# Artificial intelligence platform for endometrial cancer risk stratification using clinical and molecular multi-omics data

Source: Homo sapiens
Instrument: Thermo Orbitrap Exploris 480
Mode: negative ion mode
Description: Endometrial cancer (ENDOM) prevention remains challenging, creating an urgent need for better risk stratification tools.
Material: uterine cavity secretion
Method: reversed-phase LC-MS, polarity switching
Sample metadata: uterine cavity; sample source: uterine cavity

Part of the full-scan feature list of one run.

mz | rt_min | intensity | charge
202.108 | 4.64 | 3.8e6 | 1
289.011 | 4.64 | 2.6e6 | 1
333.001 | 4.64 | 2.3e6 | 1
112.023 | 4.64 | 1.7e6 | -
387.009 | 4.64 | 1.4e6 | 1
156.012 | 4.64 | 8.7e5 | -
321.037 | 4.64 | 7.1e5 | -
757.830 | 4.64 | 6.5e5 | 2
339.048 | 4.64 | 5.0e5 | -
436.986 | 4.64 | 4.7e5 | -
96.999 | 4.64 | 4.4e5 | -
222.977 | 4.64 | 4.2e5 | -
437.981 | 4.64 | 4.0e5 | 1
245.021 | 4.64 | 3.9e5 | -
441.308 | 4.65 | 5.6e5 | 1
297.991 | 4.65 | 5.2e5 | -
430.969 | 4.65 | 3.7e5 | -
544.203 | 4.66 | 8.3e5 | 2
164.035 | 4.68 | 2.3e6 | 1
381.107 | 4.68 | 1.0e6 | -
315.135 | 4.68 | 9.5e5 | 1
83.025 | 4.68 | 9.1e5 | -
838.937 | 4.68 | 7.4e5 | 2
120.045 | 4.68 | 7.4e5 | -
403.089 | 4.68 | 4.9e5 | -
96.970 | 4.69 | 1.6e6 | -
249.013 | 4.69 | 6.3e5 | -
78.959 | 4.70 | 1.2e6 | -
663.839 | 4.70 | 1.1e6 | 2
136.040 | 4.70 | 6.5e5 | -
806.818 | 4.72 | 2.9e6 | 2
817.809 | 4.72 | 7.2e5 | 2
537.543 | 4.72 | 5.2e5 | 3
917.939 | 4.72 | 4.4e5 | 2
777.882 | 4.73 | 1.9e6 | 2
231.077 | 4.73 | 1.5e6 | 1
340.188 | 4.73 | 7.4e5 | -
391.571 | 4.73 | 6.3e5 | -
788.872 | 4.73 | 5.7e5 | 2
177.067 | 4.73 | 3.9e5 | -
1087.585 | 4.74 | 1.6e6 | 2
851.387 | 4.74 | 9.3e5 | 2
1098.577 | 4.74 | 6.5e5 | 2
784.149 | 4.74 | 4.0e5 | 1
83.025 | 4.75 | 8.4e5 | -
724.720 | 4.75 | 5.1e5 | 3
210.077 | 4.78 | 8.3e5 | -
217.108 | 4.78 | 4.3e5 | -
360.646 | 4.79 | 5.8e5 | 2
414.203 | 4.79 | 4.0e5 | -
274.112 | 4.80 | 9.3e5 | -
448.676 | 4.80 | 6.7e5 | 2
296.094 | 4.80 | 5.1e5 | -
196.134 | 4.80 | 5.0e5 | -
722.300 | 4.80 | 4.6e5 | -
939.138 | 4.80 | 3.8e5 | 3
134.047 | 4.81 | 3.0e6 | -
763.063 | 4.81 | 5.2e5 | 3
1145.097 | 4.81 | 5.0e5 | 2
796.803 | 4.82 | 1.6e6 | 2
612.745 | 4.82 | 1.4e6 | 2
86.092 | 4.82 | 1.0e6 | -
516.212 | 4.82 | 8.9e5 | 3
86.148 | 4.82 | 7.7e5 | -
807.787 | 4.82 | 5.5e5 | 2
793.796 | 4.82 | 3.8e5 | 2
199.098 | 4.82 | 3.7e5 | -
635.268 | 4.83 | 5.7e5 | 1
96.970 | 4.84 | 1.6e6 | -
83.025 | 4.84 | 9.9e5 | -
453.678 | 4.85 | 1.6e6 | 2
843.371 | 4.85 | 8.6e5 | 2
563.210 | 4.85 | 4.8e5 | 2
613.320 | 4.85 | 4.3e5 | 1
286.070 | 4.88 | 1.0e6 | 1
137.024 | 4.88 | 8.9e5 | -
825.365 | 4.88 | 8.6e5 | 2
217.108 | 4.88 | 7.1e5 | -
226.048 | 4.88 | 5.4e5 | -
158.061 | 4.88 | 4.6e5 | -
289.044 | 4.88 | 4.4e5 | -
186.056 | 4.88 | 4.1e5 | -
663.311 | 4.89 | 8.1e5 | 2
1052.543 | 4.89 | 6.5e5 | 3
213.964 | 4.89 | 6.0e5 | -
83.025 | 4.90 | 1.1e6 | -
195.064 | 4.90 | 1.0e6 | -
369.155 | 4.91 | 3.1e6 | 1
675.312 | 4.91 | 1.2e6 | 2
686.303 | 4.91 | 3.7e5 | 2
860.884 | 4.92 | 1.9e6 | 2
490.781 | 4.92 | 1.4e6 | 2
313.119 | 4.92 | 4.1e5 | -
275.104 | 4.93 | 5.5e5 | -
871.875 | 4.93 | 4.5e5 | 2
89.024 | 4.95 | 3.4e6 | -
254.067 | 4.95 | 6.0e5 | -
606.289 | 4.96 | 9.7e5 | 2
220.062 | 4.96 | 7.0e5 | -
839.100 | 4.96 | 5.7e5 | 3
